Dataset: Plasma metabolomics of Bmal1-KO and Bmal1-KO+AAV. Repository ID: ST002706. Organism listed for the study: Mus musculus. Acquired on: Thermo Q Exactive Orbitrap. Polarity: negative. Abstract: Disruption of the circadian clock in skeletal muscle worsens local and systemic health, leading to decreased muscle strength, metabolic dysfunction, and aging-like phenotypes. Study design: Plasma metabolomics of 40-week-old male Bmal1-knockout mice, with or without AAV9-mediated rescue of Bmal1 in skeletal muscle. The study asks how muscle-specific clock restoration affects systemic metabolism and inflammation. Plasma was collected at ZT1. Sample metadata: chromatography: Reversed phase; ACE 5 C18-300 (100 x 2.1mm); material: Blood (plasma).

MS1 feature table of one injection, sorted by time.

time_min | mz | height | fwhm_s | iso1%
1.16 | 316.028 | 6.8e5 | 3 | 13
1.16 | 197.807 | 1.9e5 | 4 | -
1.16 | 490.070 | 1.9e5 | 3 | -
1.16 | 463.061 | 1.6e5 | 3 | -
1.16 | 228.928 | 1.6e5 | 3 | -
1.16 | 206.946 | 1.3e5 | 4 | -
1.16 | 304.991 | 1.2e5 | 2 | -
1.16 | 534.034 | 1.1e5 | 3 | -
1.16 | 550.162 | 1.0e5 | 3 | -
1.16 | 71.013 | 5.9e5 | 6 | 4
1.16 | 195.811 | 1.5e5 | 4 | -
1.16 | 332.001 | 1.3e5 | 3 | -
1.16 | 386.033 | 4.1e5 | 4 | -
1.16 | 343.039 | 2.7e5 | 3 | -
1.16 | 518.061 | 1.4e5 | 3 | -
1.17 | 231.062 | 8.0e5 | 4 | 11
1.17 | 182.007 | 7.7e5 | 4 | 5
1.17 | 496.079 | 4.1e5 | 3 | 17
1.17 | 143.035 | 3.2e5 | 17 | -
1.17 | 213.052 | 1.5e5 | 4 | -
1.17 | 249.994 | 1.4e5 | 4 | -
1.17 | 253.044 | 1.2e5 | 4 | -
1.17 | 214.952 | 1.2e5 | 3 | -
1.17 | 233.957 | 1.1e5 | 4 | -
1.17 | 217.983 | 7.8e5 | 4 | -
1.17 | 152.996 | 2.3e5 | 3 | -
1.17 | 255.940 | 1.7e5 | 4 | -
1.17 | 577.174 | 1.2e5 | 4 | 20
1.17 | 228.012 | 1.8e5 | 4 | -
1.17 | 178.054 | 1.1e5 | 3 | -
1.18 | 239.966 | 3.1e5 | 4 | -
1.18 | 241.962 | 1.1e5 | 4 | -
1.18 | 251.064 | 1.0e5 | 3 | -
1.18 | 219.980 | 2.9e5 | 4 | -
1.18 | 121.029 | 2.0e5 | 17 | -
1.18 | 133.173 | 1.5e5 | 3 | -
1.18 | 291.599 | 1.2e5 | 4 | -
1.18 | 160.235 | 1.7e5 | 3 | -
1.18 | 240.099 | 1.7e5 | 3 | -
1.18 | 72.992 | 1.5e5 | 9 | -
1.18 | 204.004 | 1.4e5 | 3 | -
1.18 | 159.812 | 1.3e5 | 2 | -
1.18 | 132.853 | 1.2e5 | 1 | -
1.19 | 150.886 | 1.2e5 | 3 | -
1.19 | 159.818 | 1.1e5 | 2 | -
1.19 | 416.142 | 4.1e5 | 7 | 18
1.19 | 88.040 | 1.4e5 | 3 | -
1.19 | 94.925 | 6.6e5 | 11 | -
1.19 | 175.024 | 5.3e5 | 5 | -
1.19 | 161.022 | 2.0e5 | 5 | -
1.19 | 321.058 | 1.4e5 | 1 | -
1.19 | 96.922 | 1.2e5 | 10 | -
1.20 | 452.118 | 6.8e5 | 5 | 20
1.20 | 172.073 | 3.5e5 | 3 | -
1.20 | 149.045 | 3.4e5 | 4 | -
1.20 | 259.093 | 2.1e5 | 3 | -
1.20 | 389.113 | 2.0e5 | 2 | -
1.20 | 154.919 | 1.6e5 | 6 | -
1.20 | 157.062 | 1.1e5 | 8 | -
1.20 | 192.981 | 5.5e5 | 3 | -
1.20 | 332.146 | 2.9e5 | 4 | 15
1.20 | 117.075 | 2.4e5 | 4 | -
1.20 | 200.032 | 1.7e5 | 3 | -
1.20 | 296.134 | 1.2e5 | 3 | -
1.20 | 521.173 | 1.1e5 | 3 | -
1.20 | 136.040 | 2.6e5 | 3 | -
1.20 | 231.098 | 1.4e5 | 4 | -
1.20 | 304.010 | 1.2e5 | 3 | -
1.21 | 157.025 | 2.2e5 | 3 | -
1.21 | 564.134 | 2.1e5 | 3 | 35
1.21 | 444.155 | 1.6e5 | 3 | 24
1.21 | 220.939 | 1.5e5 | 6 | -
1.21 | 345.995 | 1.2e5 | 3 | -
1.21 | 286.039 | 8.6e5 | 3 | 8
1.21 | 163.024 | 6.0e5 | 3 | 7
1.21 | 226.966 | 5.7e5 | 3 | 7
1.21 | 180.030 | 4.7e5 | 2 | 10
1.21 | 207.051 | 3.5e5 | 12 | -
1.21 | 454.116 | 2.5e5 | 6 | -
1.21 | 493.146 | 2.1e5 | 2 | 23
1.21 | 194.997 | 2.0e5 | 3 | -
1.21 | 206.981 | 1.8e5 | 3 | -
1.21 | 209.000 | 1.6e5 | 3 | -
1.21 | 558.126 | 1.5e5 | 3 | -
1.21 | 580.108 | 1.3e5 | 3 | -
1.21 | 354.028 | 1.2e5 | 3 | 18
1.21 | 364.055 | 1.1e5 | 3 | -
1.21 | 542.153 | 6.7e5 | 3 | 24
1.21 | 98.007 | 6.2e5 | 3 | -
1.21 | 457.169 | 5.3e5 | 2 | 25
1.21 | 204.984 | 5.3e5 | 3 | -
1.21 | 296.068 | 5.0e5 | 3 | -
1.21 | 520.171 | 4.0e5 | 3 | -
1.21 | 214.065 | 3.7e5 | 2 | -
1.21 | 230.076 | 2.9e5 | 3 | 12
1.21 | 182.976 | 2.1e5 | 3 | -
1.21 | 302.013 | 2.1e5 | 3 | -
1.21 | 326.047 | 1.8e5 | 3 | -
1.21 | 242.940 | 1.2e5 | 3 | -
1.21 | 172.025 | 1.1e5 | 4 | -
1.21 | 479.151 | 1.1e5 | 2 | 19
1.22 | 236.995 | 4.3e5 | 3 | 12
1.22 | 200.965 | 3.6e5 | 11 | -
1.22 | 229.047 | 3.2e5 | 9 | -
1.22 | 318.076 | 3.0e5 | 3 | 15
1.22 | 173.009 | 2.4e5 | 3 | -
1.22 | 222.008 | 2.4e5 | 4 | -
1.22 | 110.970 | 2.2e5 | 11 | -
1.22 | 197.022 | 1.7e5 | 3 | -
1.22 | 312.042 | 1.2e5 | 2 | -
1.22 | 202.036 | 1.1e5 | 2 | -
1.22 | 275.038 | 1.4e5 | 2 | -
1.22 | 293.049 | 6.1e5 | 2 | 11
1.22 | 174.030 | 1.6e5 | 4 | -
1.23 | 226.978 | 4.2e5 | 2 | 5
1.23 | 252.046 | 1.1e5 | 3 | -
1.23 | 104.954 | 3.7e5 | 11 | -
1.23 | 261.109 | 1.1e5 | 5 | -
1.23 | 176.056 | 7.9e5 | 3 | 8
1.23 | 190.035 | 3.3e5 | 4 | -
1.23 | 128.959 | 2.4e5 | 8 | -
1.23 | 218.066 | 1.9e5 | 2 | 9
1.23 | 248.960 | 1.5e5 | 4 | -
1.23 | 348.123 | 1.5e5 | 2 | 20
1.23 | 277.054 | 1.3e5 | 2 | -
1.24 | 353.010 | 2.1e5 | 7 | -
1.24 | 187.022 | 3.0e5 | 3 | -
1.24 | 187.109 | 1.9e5 | 3 | -
1.24 | 178.990 | 1.8e5 | 2 | -
1.25 | 176.993 | 4.8e5 | 3 | -
1.25 | 180.973 | 1.9e5 | 6 | -
1.25 | 164.927 | 1.1e5 | 7 | -
1.25 | 168.963 | 2.0e5 | 3 | -
1.25 | 236.059 | 1.8e5 | 3 | 17
1.25 | 171.041 | 1.1e5 | 3 | -
1.25 | 205.035 | 1.1e5 | 6 | -
1.26 | 147.030 | 7.3e5 | 4 | 6
1.26 | 385.136 | 1.6e5 | 5 | -
1.26 | 257.077 | 1.4e5 | 4 | -
1.27 | 174.956 | 2.2e5 | 4 | -
1.27 | 202.972 | 2.6e5 | 4 | -
1.27 | 169.061 | 2.6e5 | 3 | -
1.27 | 224.955 | 1.4e5 | 3 | -
1.27 | 212.968 | 1.2e5 | 2 | -
1.27 | 112.023 | 1.1e5 | 2 | -
1.27 | 254.981 | 1.0e5 | 2 | -
1.28 | 252.018 | 2.6e5 | 4 | -
1.28 | 172.985 | 2.2e5 | 1 | -
1.28 | 158.015 | 1.1e5 | 1 | -
1.28 | 162.956 | 4.4e5 | 2 | -
1.28 | 164.954 | 1.8e5 | 1 | -
1.28 | 231.048 | 1.1e5 | 1 | -
1.28 | 267.023 | 3.7e5 | 2 | -
1.28 | 258.996 | 2.8e5 | 1 | -
1.28 | 161.009 | 1.3e5 | 2 | -
1.28 | 381.039 | 1.2e5 | 4 | -
1.29 | 117.019 | 3.6e5 | 4 | -
1.29 | 208.973 | 2.9e5 | 14 | -
1.29 | 96.969 | 1.5e5 | 13 | -
1.29 | 190.017 | 1.1e5 | 3 | -
1.29 | 168.030 | 1.0e5 | 1 | -
1.29 | 245.041 | 8.2e5 | 3 | 8
1.29 | 99.008 | 1.1e5 | 8 | -
1.29 | 286.104 | 4.9e5 | 2 | -
1.29 | 269.025 | 4.7e5 | 12 | -
1.29 | 369.005 | 3.5e5 | 11 | -
1.29 | 174.088 | 3.4e5 | 3 | -
1.29 | 227.031 | 3.0e5 | 3 | -
1.29 | 244.022 | 1.7e5 | 2 | -
1.29 | 173.994 | 1.7e5 | 2 | -
1.29 | 235.038 | 1.6e5 | 4 | -
1.29 | 245.024 | 1.4e5 | 3 | -
1.29 | 225.085 | 1.3e5 | 2 | -
1.30 | 229.082 | 7.8e5 | 3 | -
1.30 | 173.056 | 5.9e5 | 3 | -
1.30 | 251.064 | 1.5e5 | 2 | -
1.30 | 74.024 | 7.5e5 | 4 | -
1.30 | 180.059 | 1.7e5 | 2 | -
1.30 | 307.034 | 4.3e5 | 7 | -
1.30 | 149.009 | 3.7e5 | 3 | -
1.30 | 315.117 | 2.8e5 | 2 | -
1.30 | 158.045 | 2.7e5 | 2 | -
1.30 | 425.031 | 1.8e5 | 2 | -
1.30 | 115.020 | 1.8e5 | 3 | -
1.31 | 258.095 | 2.7e5 | 2 | -
1.31 | 135.030 | 2.3e5 | 3 | -
1.31 | 241.980 | 1.9e5 | 2 | -
1.31 | 188.093 | 1.8e5 | 2 | -
1.31 | 296.099 | 1.8e5 | 2 | -
1.31 | 71.013 | 5.3e5 | 5 | -
1.31 | 188.056 | 1.5e5 | 1 | -
1.31 | 278.124 | 4.3e5 | 2 | -
1.32 | 173.009 | 5.4e5 | 11 | -
1.32 | 126.998 | 3.0e5 | 5 | -
1.33 | 313.051 | 4.5e5 | 7 | -
1.33 | 221.012 | 3.2e5 | 5 | -
1.33 | 232.974 | 2.9e5 | 6 | -
1.33 | 247.030 | 1.6e5 | 2 | -
1.33 | 121.014 | 1.7e5 | 2 | -
1.34 | 89.097 | 5.4e5 | 4 | -
1.34 | 263.008 | 3.0e5 | 13 | -
1.34 | 203.014 | 5.4e5 | 7 | -
1.34 | 231.967 | 1.5e5 | 3 | -
1.35 | 89.095 | 7.8e5 | 5 | -
1.35 | 203.042 | 3.0e5 | 7 | -
1.35 | 96.969 | 1.7e5 | 41 | -
1.35 | 99.008 | 1.4e5 | 8 | -
1.35 | 204.107 | 1.3e5 | 1 | -
1.35 | 243.059 | 8.7e5 | 2 | -
1.35 | 167.023 | 2.2e5 | 2 | -
1.36 | 221.077 | 8.5e5 | 2 | 8
1.36 | 89.097 | 3.3e5 | 2 | -
1.36 | 172.025 | 1.6e5 | 2 | -
1.36 | 210.044 | 1.2e5 | 2 | -
1.36 | 221.022 | 1.1e5 | 2 | -
1.36 | 353.010 | 1.9e5 | 13 | -
1.36 | 165.030 | 1.3e5 | 2 | -
1.36 | 259.033 | 1.2e5 | 1 | -
1.36 | 281.026 | 1.0e5 | 2 | -
1.37 | 188.056 | 2.6e5 | 2 | -
1.37 | 246.005 | 2.1e5 | 2 | -
1.37 | 189.004 | 1.7e5 | 1 | -
1.37 | 121.040 | 1.4e5 | 1 | -
1.37 | 114.019 | 1.3e5 | 2 | -
1.37 | 146.046 | 5.7e5 | 3 | -
1.37 | 303.130 | 2.2e5 | 2 | -
1.37 | 217.082 | 7.9e5 | 2 | -
1.37 | 217.046 | 7.7e5 | 4 | -
1.37 | 102.027 | 2.4e5 | 8 | -
1.37 | 128.035 | 1.1e5 | 3 | -
1.37 | 163.061 | 1.1e5 | 3 | -
1.38 | 239.065 | 1.5e5 | 2 | -
1.38 | 294.983 | 1.2e5 | 3 | -
1.38 | 336.083 | 1.0e5 | 2 | -
1.38 | 390.137 | 2.3e5 | 2 | -
1.38 | 273.003 | 1.6e5 | 4 | -
1.38 | 188.092 | 6.2e5 | 2 | 10
1.38 | 271.092 | 1.8e5 | 3 | -
1.38 | 314.100 | 1.6e5 | 2 | -
1.38 | 481.068 | 1.0e5 | 3 | -
1.39 | 313.018 | 3.6e5 | 4 | 12
1.39 | 88.938 | 1.7e5 | 1 | -
1.39 | 335.000 | 1.1e5 | 3 | -
1.39 | 210.088 | 1.0e5 | 2 | -
1.40 | 164.986 | 7.9e5 | 3 | 5
1.40 | 91.028 | 6.7e5 | 2 | -
1.40 | 279.009 | 3.9e5 | 8 | 12
1.40 | 166.996 | 7.1e5 | 7 | 6
1.40 | 204.969 | 1.1e5 | 3 | -
1.40 | 224.955 | 1.6e5 | 4 | -
1.41 | 202.972 | 3.3e5 | 4 | -
1.41 | 225.061 | 2.9e5 | 28 | 5
1.41 | 175.044 | 2.2e5 | 4 | 18
1.41 | 92.927 | 1.2e5 | 4 | -
1.41 | 234.983 | 1.1e5 | 4 | -
1.41 | 89.112 | 2.3e5 | 1 | -
1.43 | 91.028 | 4.7e5 | 3 | -
1.43 | 172.985 | 1.8e5 | 13 | -
1.43 | 234.134 | 1.5e5 | 3 | -
1.43 | 286.054 | 1.3e5 | 4 | -
1.44 | 299.122 | 1.3e5 | 3 | -
1.44 | 237.018 | 2.0e5 | 4 | -
1.44 | 282.028 | 1.9e5 | 15 | -
1.44 | 258.996 | 1.4e5 | 8 | -
1.44 | 146.028 | 8.0e5 | 5 | -
1.44 | 299.085 | 2.0e5 | 3 | 14
1.44 | 258.042 | 1.4e5 | 5 | -
1.45 | 200.965 | 2.0e5 | 38 | -
1.45 | 88.938 | 1.3e5 | 3 | -
1.46 | 89.111 | 3.1e5 | 3 | -
1.46 | 88.935 | 2.9e5 | 2 | -
1.46 | 242.114 | 1.3e5 | 3 | -
1.47 | 217.119 | 2.2e5 | 4 | -
1.47 | 158.015 | 1.5e5 | 19 | -
1.47 | 347.109 | 4.7e5 | 3 | 16
1.47 | 303.083 | 3.0e5 | 3 | -
1.47 | 257.077 | 2.3e5 | 3 | -
1.48 | 188.949 | 1.1e5 | 7 | -
1.48 | 287.088 | 1.1e5 | 4 | -
1.48 | 91.028 | 3.4e5 | 4 | -
1.48 | 218.982 | 2.1e5 | 25 | -
1.49 | 146.046 | 7.3e5 | 5 | 7
1.49 | 145.025 | 6.4e5 | 4 | -
1.50 | 264.018 | 1.4e5 | 16 | 9
1.50 | 147.030 | 2.9e5 | 5 | -
1.50 | 293.054 | 6.8e5 | 4 | 11
1.50 | 228.999 | 5.2e5 | 4 | 6
1.50 | 251.064 | 2.1e5 | 3 | 5
1.50 | 249.054 | 2.0e5 | 4 | -
1.50 | 160.842 | 1.7e5 | 5 | -
1.50 | 299.028 | 1.6e5 | 3 | -
1.50 | 162.839 | 1.5e5 | 5 | -
1.50 | 110.970 | 1.5e5 | 38 | -
1.51 | 117.030 | 1.6e5 | 8 | -
1.51 | 351.103 | 1.6e5 | 3 | 18
1.51 | 365.070 | 2.4e5 | 3 | 16
1.51 | 99.056 | 1.5e5 | 4 | -
1.51 | 343.090 | 1.5e5 | 3 | -
1.51 | 172.038 | 1.0e5 | 4 | -
1.52 | 217.029 | 7.1e5 | 3 | 6
1.52 | 133.014 | 5.4e5 | 3 | 5
1.52 | 220.976 | 4.8e5 | 3 | -
1.52 | 125.035 | 4.5e5 | 4 | 8
1.52 | 160.025 | 4.5e5 | 3 | -
1.52 | 211.072 | 1.0e5 | 3 | -
1.52 | 169.025 | 3.8e5 | 4 | 8
1.52 | 220.939 | 1.9e5 | 5 | -
1.52 | 163.061 | 1.1e5 | 4 | -
1.52 | 188.056 | 1.0e5 | 4 | -
1.52 | 239.028 | 6.3e5 | 4 | -
1.52 | 342.073 | 1.9e5 | 2 | -
1.52 | 189.040 | 1.5e5 | 3 | -
1.52 | 173.020 | 1.4e5 | 2 | -
1.53 | 278.124 | 4.0e5 | 3 | 15
1.53 | 203.067 | 3.1e5 | 7 | 11
1.53 | 217.083 | 1.0e5 | 3 | -
1.53 | 328.106 | 5.0e5 | 3 | -
1.53 | 157.025 | 4.0e5 | 3 | 7
1.53 | 221.031 | 2.2e5 | 3 | 14
1.53 | 372.023 | 1.3e5 | 3 | -
1.53 | 112.017 | 1.1e5 | 3 | -
1.53 | 417.125 | 1.6e5 | 3 | 17
1.53 | 164.039 | 1.3e5 | 3 | -
1.53 | 411.084 | 1.0e5 | 2 | -
1.54 | 319.076 | 5.2e5 | 4 | -
1.54 | 206.002 | 4.1e5 | 3 | 4
1.54 | 254.114 | 2.6e5 | 3 | -
1.54 | 276.031 | 1.7e5 | 4 | 9
1.54 | 100.040 | 1.0e5 | 4 | -
1.54 | 328.044 | 1.9e5 | 4 | -
1.54 | 232.005 | 1.7e5 | 3 | -
1.54 | 169.017 | 1.2e5 | 2 | -
1.54 | 322.027 | 1.1e5 | 4 | -
1.54 | 156.041 | 1.1e5 | 3 | -
1.54 | 240.099 | 1.0e5 | 4 | -
1.54 | 117.019 | 2.7e5 | 5 | -
1.54 | 91.028 | 2.3e5 | 1 | -
1.54 | 89.111 | 1.5e5 | 2 | -
1.55 | 335.109 | 8.4e5 | 3 | 14
1.55 | 351.058 | 2.0e5 | 5 | -
1.55 | 115.003 | 1.5e5 | 5 | -
1.55 | 284.018 | 1.2e5 | 3 | -
1.55 | 132.066 | 8.0e5 | 3 | 5
1.55 | 278.001 | 1.1e5 | 4 | -
1.56 | 419.141 | 4.5e5 | 3 | 18
1.56 | 287.086 | 1.3e5 | 3 | -
1.57 | 204.087 | 2.1e5 | 5 | -
1.57 | 349.136 | 1.3e5 | 3 | -
1.57 | 195.033 | 6.3e5 | 3 | 6
1.58 | 92.927 | 8.4e5 | 1 | -
1.58 | 94.925 | 5.2e5 | 1 | -
1.58 | 186.045 | 1.3e5 | 1 | -
1.58 | 80.974 | 1.0e5 | 6 | -
1.58 | 347.120 | 3.1e5 | 4 | 16
1.58 | 181.995 | 2.8e5 | 4 | -
1.59 | 101.072 | 2.8e5 | 6 | 4
1.59 | 369.102 | 1.9e5 | 4 | -
1.60 | 285.070 | 6.1e5 | 5 | 11
1.60 | 231.015 | 2.8e5 | 5 | -
1.60 | 241.044 | 5.0e5 | 5 | 10
1.60 | 129.067 | 4.7e5 | 6 | -
1.60 | 175.061 | 1.6e5 | 5 | -
1.61 | 301.020 | 2.2e5 | 4 | 11
1.61 | 439.107 | 1.9e5 | 3 | 13
1.61 | 245.041 | 1.0e5 | 5 | -
1.61 | 227.103 | 6.5e5 | 4 | 10
1.61 | 417.125 | 6.1e5 | 3 | 17
1.61 | 153.030 | 5.8e5 | 3 | 7
1.61 | 311.049 | 5.8e5 | 3 | 11
1.62 | 355.075 | 5.1e5 | 4 | 14
1.62 | 229.046 | 2.1e5 | 6 | 11
1.62 | 91.028 | 1.6e5 | 3 | -
1.62 | 487.130 | 1.3e5 | 3 | 22
1.63 | 133.014 | 5.7e5 | 4 | 6
1.64 | 223.075 | 1.6e5 | 3 | 12
1.65 | 316.114 | 1.4e5 | 4 | -
1.66 | 224.999 | 1.1e5 | 19 | -
1.67 | 206.049 | 1.4e5 | 4 | -
1.68 | 259.043 | 1.4e5 | 3 | 12
1.68 | 169.011 | 1.2e5 | 4 | -
1.69 | 162.839 | 1.5e5 | 4 | -
1.69 | 215.017 | 1.2e5 | 3 | -
1.69 | 206.972 | 1.1e5 | 5 | -
1.70 | 160.842 | 1.7e5 | 4 | -
1.70 | 254.114 | 1.5e5 | 3 | 13
1.71 | 113.024 | 7.3e5 | 5 | 6
1.71 | 112.016 | 3.5e5 | 4 | -
1.71 | 135.012 | 2.8e5 | 3 | 6
1.71 | 183.041 | 4.9e5 | 7 | 9
1.71 | 249.012 | 2.0e5 | 7 | 9
1.71 | 91.028 | 1.3e5 | 5 | -
1.71 | 227.031 | 4.8e5 | 7 | 11
1.71 | 111.009 | 1.5e5 | 4 | -
1.72 | 245.064 | 2.7e5 | 4 | 10
1.72 | 186.045 | 4.2e5 | 1 | -
1.72 | 143.035 | 2.1e5 | 24 | 6
1.72 | 92.927 | 1.9e5 | 1 | -
1.72 | 94.925 | 1.2e5 | 1 | -
1.73 | 166.014 | 1.8e5 | 5 | -
1.73 | 160.061 | 3.0e5 | 5 | -
